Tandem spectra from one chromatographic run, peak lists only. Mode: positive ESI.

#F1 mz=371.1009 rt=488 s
91.0571:28 245.0183:9 266.9868:17 268.9821:13 281.0504:11 285.0078:51 286.0087:23 287.0067:8 299.0619:13 355.0685:100 356.0675:58 357.0719:10 369.3206:14 371.0977:14

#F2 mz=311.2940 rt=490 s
83.0855:3 97.0772:4 97.1014:5 99.0438:3 111.1164:2 118.0927:4 162.0982:2 193.1203:2 193.1917:3 209.1091:3 210.1976:2 220.8953:4 309.3287:2 311.2958:100

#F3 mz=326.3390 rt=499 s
87.0419:7 88.0745:14 97.0994:6 107.0846:6 123.0755:6 133.0878:7 212.8632:5 233.9025:4 244.8813:7 247.2022:7 272.0103:7 284.2982:8 284.8481:8 326.3414:100

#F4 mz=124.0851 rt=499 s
116.9687:4 124.0857:100

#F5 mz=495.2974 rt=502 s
98.9842:11 108.0760:7 125.1287:6 175.1328:5 186.1229:6 187.0346:7 267.1675:6 307.1424:6 373.2619:8 433.3246:6 434.3368:5 493.3537:11 493.5557:12 495.3000:100

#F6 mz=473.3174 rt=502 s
173.0359:3 249.0669:22 250.0773:4 305.1315:42 306.1366:8 361.1281:3 361.1927:100 362.1944:13 417.2549:47 418.2593:17 471.3452:5 473.3183:57

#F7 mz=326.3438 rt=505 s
98.9832:5 133.0847:4 137.1330:5 229.1257:4 231.9041:6 245.1487:5 250.9950:3 254.0595:4 284.2986:13 284.9191:3 310.3173:7 324.1556:4 324.3330:4 326.3423:100

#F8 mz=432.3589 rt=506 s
98.9832:100 116.9921:13 135.0802:11 151.0762:14 165.0909:16 189.0921:7 191.1053:39 217.1246:8 267.1093:9 283.0822:9 396.9095:8 430.2905:7 430.3669:8 432.3594:39

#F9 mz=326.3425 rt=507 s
97.0992:5 133.0848:5 183.1816:6 250.9935:5 263.8850:6 282.2772:4 283.1511:4 284.2882:24 324.3140:15 326.3430:100

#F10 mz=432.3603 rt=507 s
89.0615:5 97.0974:5 98.9829:100 116.9956:9 166.0816:7 167.0690:4 175.0706:3 179.1096:4 180.9835:4 191.0946:8 204.1194:4 267.1730:7 414.3492:4 432.3605:14

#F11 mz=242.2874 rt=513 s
85.1005:14 86.0636:2 156.0528:3 214.0613:2 242.2841:100

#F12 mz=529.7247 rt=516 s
87.0434:29 108.0864:20 117.0915:94 146.1114:57 175.1317:100 176.1343:21 204.1559:26 233.1699:29 291.2147:17 407.3123:15 425.3050:11 473.4545:11 527.3728:12 527.4056:11

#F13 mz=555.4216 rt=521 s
87.0443:10 117.0913:9 131.0719:4 152.1133:4 175.1296:7 251.1946:4 279.1975:5 472.6521:5 522.4191:4 552.5128:4 553.3264:5 553.4124:6 553.6165:5 555.4232:100

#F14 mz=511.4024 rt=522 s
77.0591:5 85.0256:4 109.1032:6 159.0884:4 242.2424:4 254.2492:4 256.2636:19 257.2722:5 302.3169:4 491.4371:5 508.5427:100 508.9739:7 509.5449:55 511.4055:35

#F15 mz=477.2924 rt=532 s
98.9833:100 116.9934:5 267.1737:14 309.1011:4 435.3637:13 436.3608:5

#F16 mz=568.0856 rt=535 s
117.0886:38 175.1335:39 204.1562:17 233.1735:35 281.2926:22 282.2784:85 283.2836:35 291.2120:14 299.3076:28 300.3041:20 310.3107:100 311.3162:32 565.5660:88 566.5701:36

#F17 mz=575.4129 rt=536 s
81.0308:10 108.0854:12 115.0755:9 117.0897:100 146.1104:7 175.1319:30 186.1264:38 215.1491:8 233.1738:19 244.1637:13 273.1856:10 291.2170:7 559.4711:7 575.4084:17

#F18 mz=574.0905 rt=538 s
108.0865:16 117.0898:100 118.0929:19 166.1261:13 175.1296:42 186.1230:23 215.1469:17 233.1739:67 244.1686:14 273.1844:14 291.2136:18 320.7544:14 389.2512:14 572.0241:20

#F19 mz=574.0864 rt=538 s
81.0310:12 108.0847:19 115.0765:16 117.0899:100 157.1040:18 175.1336:66 186.1245:46 215.1413:20 224.1652:11 233.1740:51 244.1708:12 274.1911:10 291.2183:13 389.2476:11

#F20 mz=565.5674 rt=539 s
117.0897:21 175.1329:12 204.1532:4 233.1736:4 281.2959:10 282.2797:77 283.2842:15 299.3039:13 300.3046:4 309.3261:11 310.3107:58 311.3123:18 327.3369:13 565.5681:100

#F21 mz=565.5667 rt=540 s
117.0901:17 175.1325:11 233.1748:4 281.2960:12 282.2784:48 283.2820:10 291.2157:3 299.3048:9 309.3262:11 310.3109:62 311.3135:14 327.3367:14 328.3416:3 565.5679:100

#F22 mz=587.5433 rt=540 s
105.0692:5 115.0754:8 117.0895:9 175.1297:9 266.2865:13 284.3067:10 302.7125:5 389.2460:7 531.2473:7 558.0123:5 566.5512:11 567.5504:13 584.5504:8 587.5493:100

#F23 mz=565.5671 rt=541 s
117.0905:10 146.1113:2 175.1319:12 233.1751:4 281.2957:10 282.2791:52 283.2830:10 299.3054:12 309.3260:9 310.3103:46 311.3130:13 327.3396:11 328.3420:4 565.5668:100

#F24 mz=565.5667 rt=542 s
117.0908:5 175.1320:5 233.1752:2 281.2950:12 282.2796:62 283.2812:9 299.3055:12 300.3067:3 309.3264:9 310.3104:59 311.3134:16 327.3379:11 328.3399:3 565.5673:100

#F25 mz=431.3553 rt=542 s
85.0998:5 98.9837:100 116.9921:7 151.0746:9 165.0515:3 167.0692:12 179.0718:3 205.1223:4 429.2804:8 429.3135:8 431.3494:21

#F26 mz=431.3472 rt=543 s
98.9831:100 116.9948:9 151.0779:7 165.0605:3 167.0700:13 267.1725:5 429.3090:4

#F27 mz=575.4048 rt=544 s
81.0300:14 99.0826:16 115.0743:26 117.0903:100 166.1282:13 175.1339:62 186.1197:24 195.8073:15 204.1559:12 215.1485:17 233.1707:21 244.1653:13 273.1890:17 575.4055:37

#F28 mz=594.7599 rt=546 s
81.0294:37 117.0896:100 118.0926:21 146.1121:28 157.1024:21 175.1322:78 186.1257:78 204.1510:25 215.1450:37 233.1752:81 302.2072:24 310.3071:76 367.2724:26 523.3843:21

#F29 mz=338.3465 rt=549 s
83.0833:49 85.0978:60 97.1066:72 99.9393:49 121.1028:70 137.1288:55 157.0268:62 167.1446:55 198.1877:58 250.2131:49 254.2506:66 296.2971:53 301.2453:53 321.3110:100

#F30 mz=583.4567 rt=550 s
108.0874:13 117.0911:100 118.9940:12 133.0793:17 173.1160:14 175.1353:19 291.2088:18 405.3607:12 558.0353:14 580.5330:17 581.2839:17 581.3985:14 581.5661:12 583.4548:77

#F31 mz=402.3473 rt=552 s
84.0417:5 107.0663:7 136.0484:8 137.0631:16 138.0642:7 177.0934:21 231.0679:8 377.3122:6 383.2091:6 385.3383:7 400.0345:11 400.3194:5 400.3910:7 402.3484:100

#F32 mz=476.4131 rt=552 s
98.9839:100 116.9920:7 167.0728:4 179.0746:3 207.1006:4 267.1697:13 419.2547:3 431.3542:16 432.3545:7 435.3611:19 436.3633:6 473.2778:5 474.3148:3

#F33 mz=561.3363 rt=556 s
98.9846:15 124.0853:30 175.1384:9 281.2990:21 282.2777:94 299.3071:20 309.3260:10 310.3093:100 311.3139:14 327.3329:10 457.2361:13 457.2686:9 516.3162:16 559.3837:63

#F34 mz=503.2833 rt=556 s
114.0543:9 117.0923:8 133.0739:9 193.1473:10 195.1264:10 216.1117:9 232.0873:9 242.0465:10 262.2014:12 341.0655:8 500.4223:16 501.3474:15 501.3813:23 503.2799:100

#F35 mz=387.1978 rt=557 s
82.9436:8 99.0645:8 140.1149:10 145.1021:5 169.8420:5 218.9288:12 221.0629:5 311.2086:5 341.1915:19 370.0435:7 371.2299:6 385.2561:40 385.3426:8 387.1958:100

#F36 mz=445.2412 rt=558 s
95.0828:5 122.0725:8 125.1326:7 165.0922:5 235.1453:5 243.0671:5 283.1586:10 353.2453:6 399.2401:8 400.2718:8 427.3650:5 443.3282:63 443.4359:12 445.2397:100

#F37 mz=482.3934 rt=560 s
87.0419:8 117.0949:9 150.1280:7 194.1181:7 206.1154:8 254.2456:7 272.2874:7 311.2211:7 429.2628:6 435.4023:7 463.3524:6 480.5152:22 480.5571:22 482.3971:100

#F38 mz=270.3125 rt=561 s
87.0487:12 123.0912:7 125.0955:12 190.9014:6 191.1725:9 225.1041:10 254.1090:7 270.3156:100

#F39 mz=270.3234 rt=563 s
85.0269:84 99.1223:100 211.2053:57 229.0472:66 251.1970:45 251.2513:39

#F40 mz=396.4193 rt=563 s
89.0576:3 133.0996:3 172.1676:3 200.2071:8 211.1080:3 227.1961:5 228.2325:4 240.1696:5 249.0543:3 269.1847:3 279.2303:3 350.3172:3 394.2117:4 396.4211:100

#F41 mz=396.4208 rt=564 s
89.0551:5 95.0879:4 114.0664:5 133.1074:5 152.0662:6 162.9972:5 167.1462:5 172.1669:10 200.2051:6 250.1564:6 338.3444:5 339.1606:5 394.2123:5 396.4205:100

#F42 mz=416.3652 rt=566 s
83.0835:3 119.0856:6 122.0721:2 136.0885:3 150.0702:6 151.0752:63 152.0790:11 164.0855:3 165.0905:4 177.0887:8 191.1085:13 205.1274:4 341.2905:2 416.3660:100

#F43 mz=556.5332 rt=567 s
87.0417:20 89.0603:13 124.0843:23 135.1212:12 266.2836:14 284.2992:25 304.3165:13 447.8030:12 520.5068:16 538.5288:60 539.5162:12 554.3823:12 554.4269:31 556.5309:100

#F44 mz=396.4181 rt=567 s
98.0981:6 144.1386:6 168.1432:5 175.1450:6 181.1549:7 221.1406:9 227.0125:5 227.2024:9 262.9748:5 265.1005:6 310.2527:7 351.1335:7 394.2097:10 396.4203:100

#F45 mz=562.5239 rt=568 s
252.2711:21 264.2680:66 265.2706:17 281.3009:14 282.2803:100 299.3047:13 310.3119:59 311.3143:21 327.3341:12 544.5106:53 545.5186:13 559.3771:45 559.8661:16 560.3787:50

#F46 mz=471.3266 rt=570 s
105.0710:7 155.0889:13 211.1064:9 263.2555:7 274.7973:11 283.1717:9 299.1746:8 337.0026:8 361.1945:7 409.1744:10 451.0738:17 468.4209:7 469.2778:9 471.3276:100

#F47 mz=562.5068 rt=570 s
222.9910:13 264.2735:71 282.2794:100 299.2989:22 309.3225:15 310.3127:53 311.3027:35 327.3385:18 515.3115:13 544.5069:53 544.5507:12 545.5170:14 559.3804:87 560.3893:36

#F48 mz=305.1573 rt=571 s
113.0584:13 149.1276:6 167.9912:5 286.9682:7 303.0489:12 303.1080:14 305.1567:100

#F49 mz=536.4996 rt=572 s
87.0461:11 154.0555:9 208.8780:17 252.2681:15 264.2785:9 282.2778:100 283.2811:17 299.3059:43 300.2999:12 518.5006:12 522.4299:9 533.4220:9 534.4803:11 536.4953:9

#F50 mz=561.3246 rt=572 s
87.0413:9 244.1355:7 264.2710:6 282.2781:25 309.3286:6 310.3065:38 311.3085:8 327.3390:9 328.3438:7 515.3296:7 544.5150:10 559.3844:100 559.5146:21 561.3259:87

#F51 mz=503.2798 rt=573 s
178.1207:7 231.1606:5 254.2965:7 273.2050:6 353.2234:7 399.2342:10 457.2792:5 458.2826:7 500.7933:8 500.9831:6 501.3013:8 501.3460:20 501.5401:5 503.2820:100

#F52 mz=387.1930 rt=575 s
93.0702:6 133.0971:5 217.0443:3 283.1500:4 307.0212:4 325.1780:3 336.7938:3 341.1946:6 371.2327:7 382.7628:6 385.2626:12 385.2963:10 385.3420:4 387.1979:100

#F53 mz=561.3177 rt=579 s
98.9864:7 124.0883:30 125.0718:14 130.0674:8 282.2829:8 299.3005:7 310.3052:10 339.0382:10 430.4147:9 457.2997:10 558.3798:11 559.3823:100 559.4397:8 559.5162:15

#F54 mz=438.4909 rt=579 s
87.0441:4 98.9843:100 100.9880:7 116.9949:10 199.0777:4 227.2011:3 267.1722:3 269.0517:3 379.2149:6 395.2784:4

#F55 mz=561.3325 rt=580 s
117.0900:8 121.0336:6 124.0857:12 309.3505:6 310.3060:22 332.0608:6 353.2342:6 400.2300:4 458.2551:4 515.3172:6 523.3927:5 559.3839:69 559.5146:15 561.3268:100

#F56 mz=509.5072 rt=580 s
226.2209:20 253.2580:23 254.2468:71 255.2480:20 271.2752:11 272.2824:18 281.2977:8 282.2807:81 283.2832:27 299.3022:17 300.3128:13 507.2889:9 507.3227:13 509.5007:100

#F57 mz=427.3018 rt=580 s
153.0809:4 161.1332:5 165.0903:13 167.0759:4 295.1893:5 336.3285:5 351.6957:9 368.1714:4 383.2332:4 409.0468:5 409.3818:3 425.3723:8 425.4677:5 427.3022:100

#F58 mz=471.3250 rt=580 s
109.1032:6 123.0955:4 153.0068:4 198.9669:5 221.1384:4 263.1295:5 299.2605:4 303.2223:4 304.9717:5 332.9815:5 425.2630:4 468.4048:6 469.4032:4 471.3298:100

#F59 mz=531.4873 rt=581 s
154.0535:5 175.1288:6 190.9017:8 191.9134:9 217.1091:7 250.2540:8 284.2679:7 289.8221:6 373.9171:6 421.1836:7 487.3225:7 529.3364:7 529.3665:12 531.4863:100

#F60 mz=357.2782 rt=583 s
81.0677:11 181.1159:9 190.9007:15 191.9019:9 195.1396:21 215.1802:23 228.0423:10 247.1739:14 249.1813:10 300.0894:10 355.2302:12 355.2798:22 355.4057:9 357.2832:100

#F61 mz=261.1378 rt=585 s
90.9766:58 109.1009:86 116.9737:86 160.0514:72 177.1130:100 233.8742:53 242.1436:58

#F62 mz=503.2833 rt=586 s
80.9457:4 140.0641:3 172.1579:3 184.0736:3 192.1105:3 216.1293:3 227.0885:3 290.9351:5 338.9484:3 457.2311:3 457.2694:9 500.3724:4 501.3455:12 503.2828:100

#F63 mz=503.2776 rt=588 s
87.0336:8 142.0611:8 160.8567:7 175.9511:11 242.1545:7 245.1418:9 263.2141:8 399.2257:7 457.2780:9 458.2739:20 459.3176:8 463.3359:9 501.3505:18 503.2830:100

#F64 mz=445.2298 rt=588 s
107.9666:14 125.8281:20 169.1082:11 178.0486:17 191.0888:14 276.1671:14 284.8155:12 305.2094:14 354.2267:23 399.2272:43 443.0566:13 443.2928:100 443.3281:51 443.4522:12

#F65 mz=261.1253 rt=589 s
90.9754:100 122.0292:46 225.1323:50

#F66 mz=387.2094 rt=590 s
80.9377:27 94.9892:14 131.0836:15 159.1145:27 297.8133:18 327.1853:20 385.1631:38 385.2531:100 385.3513:21

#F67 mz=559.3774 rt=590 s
87.0453:6 125.0852:4 145.0836:10 165.1624:4 272.1211:4 302.2878:5 394.1507:4 457.2828:6 477.2731:5 515.3297:12 524.2615:4 539.3399:5 556.3723:5 559.3829:100

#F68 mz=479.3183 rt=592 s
80.9641:6 87.0442:10 98.9834:36 116.9942:6 173.1302:10 194.1185:6 206.0910:7 253.0430:6 267.1705:29 278.2781:9 339.1875:7 435.3582:18 477.2740:9 479.3235:100

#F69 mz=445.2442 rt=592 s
85.0252:4 95.0146:5 99.0434:9 217.1220:6 261.1291:5 282.0230:7 295.1823:5 303.1361:4 341.2019:4 373.3708:5 399.2299:11 443.1835:4 443.3036:29 445.2382:100

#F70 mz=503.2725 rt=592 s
87.0548:40 107.9707:43 283.8090:38 411.2773:29 449.0190:31 457.2325:30 457.2900:48 457.4680:35 458.2820:29 460.2607:31 477.2097:43 489.3919:53 501.2967:35 501.3470:100

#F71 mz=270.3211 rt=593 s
208.9108:68 228.2307:100

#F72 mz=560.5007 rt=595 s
87.0453:19 126.0670:9 182.1674:11 241.1202:8 242.2859:12 264.2667:15 279.2291:9 282.2847:8 310.3117:19 311.1770:8 457.2765:14 528.4739:8 555.7329:9 560.5052:100

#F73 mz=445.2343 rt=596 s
162.0656:6 233.1870:6 276.9934:6 341.1953:9 399.2430:16 400.9099:6 427.2868:7 440.2181:5 443.2277:8 443.2977:44 443.3422:17 445.2407:100

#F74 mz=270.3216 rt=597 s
85.0997:100 128.1546:48 212.2061:43 228.2247:48 251.1164:56 255.1561:33 268.2649:31

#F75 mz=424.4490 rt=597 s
90.9765:11 133.0806:6 195.1228:16 200.2014:5 202.1584:5 257.2651:6 263.0428:6 352.1462:5 396.0034:5 405.3278:5 409.2806:5 422.2106:5 422.3519:10 424.4521:100

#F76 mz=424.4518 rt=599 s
82.9447:3 87.0434:4 95.0831:3 201.2112:3 223.1238:9 256.2666:5 257.2449:3 287.9851:4 293.1346:3 365.2255:4 377.3315:3 379.3076:3 393.1981:3 424.4518:100

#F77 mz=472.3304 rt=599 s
84.0426:9 132.0888:17 235.1375:13 306.8205:9 307.1460:13 336.8030:9 411.3095:12 427.9857:11 429.1636:15 469.2035:12 469.4420:13 470.4221:9 472.3277:100

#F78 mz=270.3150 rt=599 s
83.0848:9 85.1001:7 137.1338:8 202.9657:6 251.2368:5 270.3185:100

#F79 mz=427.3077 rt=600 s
90.9764:100 140.0823:18 203.1128:22 267.0800:24 287.1599:19 389.0387:17 424.4455:21 425.1917:16 425.2442:20 425.2766:16 425.3200:20 425.4253:21 425.4543:48 425.4799:47

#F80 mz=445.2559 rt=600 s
135.0990:16 191.1197:14 197.0700:13 249.1858:15 265.0140:13 271.1539:18 293.1653:13 302.1582:13 312.2515:14 316.1651:18 359.1947:12 399.2367:83 400.2414:20 443.3057:100

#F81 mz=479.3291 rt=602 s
87.0515:4 98.9855:23 116.9943:14 124.9370:11 239.0864:5 253.0395:5 267.1696:10 285.1742:5 419.2396:6 435.3629:10 463.3095:5 465.3788:6 477.5357:5 479.3228:100

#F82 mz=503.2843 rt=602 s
87.0553:5 185.1308:4 277.1711:5 353.2249:4 356.2458:4 374.2447:6 387.1043:5 399.2376:6 447.2581:4 457.2798:7 459.2903:4 501.3304:14 501.3736:11 503.2836:100

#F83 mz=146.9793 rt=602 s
106.0820:6 121.9701:6 123.9654:100 133.9572:17 146.9777:27

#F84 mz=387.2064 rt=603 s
89.9828:13 125.1311:27 148.1246:18 341.1908:36 342.1976:22 385.1981:22 385.2591:100

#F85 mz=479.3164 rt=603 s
98.9828:19 124.9385:15 206.1131:7 255.2126:6 267.1717:11 283.1775:8 312.9616:7 386.2384:7 435.3319:10 459.2792:6 476.3477:7 476.4926:9 477.2835:12 479.3210:100

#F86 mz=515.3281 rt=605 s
96.0554:67 121.1025:76 133.0258:72 166.9343:89 180.1183:54 189.1646:63 191.8996:57 312.2688:59 325.8089:67 427.2791:65 469.3131:91 476.3058:78 512.5012:59 513.3398:100

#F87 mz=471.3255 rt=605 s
87.0414:5 99.0765:6 230.2420:4 233.0464:5 334.9640:5 365.2280:3 405.9658:4 409.1686:4 468.4243:4 469.2367:4 469.3446:4 471.3308:100

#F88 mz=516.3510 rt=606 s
81.0329:68 98.9822:63 177.1167:79 195.0030:100 204.0612:61 240.9718:61 275.2847:71 393.1945:53 411.2600:71 435.3569:63 513.3701:66 513.4956:61 514.2705:63 514.3407:82

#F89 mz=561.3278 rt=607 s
149.0864:5 183.1064:4 264.2666:5 282.2729:7 310.3141:5 325.1376:7 457.2411:4 457.2934:8 479.2894:4 479.3300:6 515.3304:7 559.3818:80 559.5190:31 561.3203:100

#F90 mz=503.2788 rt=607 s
90.9745:4 189.1730:7 241.7720:5 268.7882:5 347.1586:7 399.2289:5 403.1722:5 429.1048:6 437.2414:4 458.2766:4 501.3068:8 501.3390:11 501.3911:8 503.2824:100

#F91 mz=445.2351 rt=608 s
80.9470:5 82.9439:5 103.0365:5 233.0231:4 283.1460:5 389.2477:5 399.2318:18 443.2567:7 443.2934:18 443.3275:21 443.4140:3 445.2372:100

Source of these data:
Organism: Homo sapiens
Acquired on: maXis impact HD
This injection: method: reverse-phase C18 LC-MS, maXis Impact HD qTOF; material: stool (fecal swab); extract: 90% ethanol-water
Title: American Gut Phase 1 - Metabolomics
Tags: human, stool, fecal, metabolome
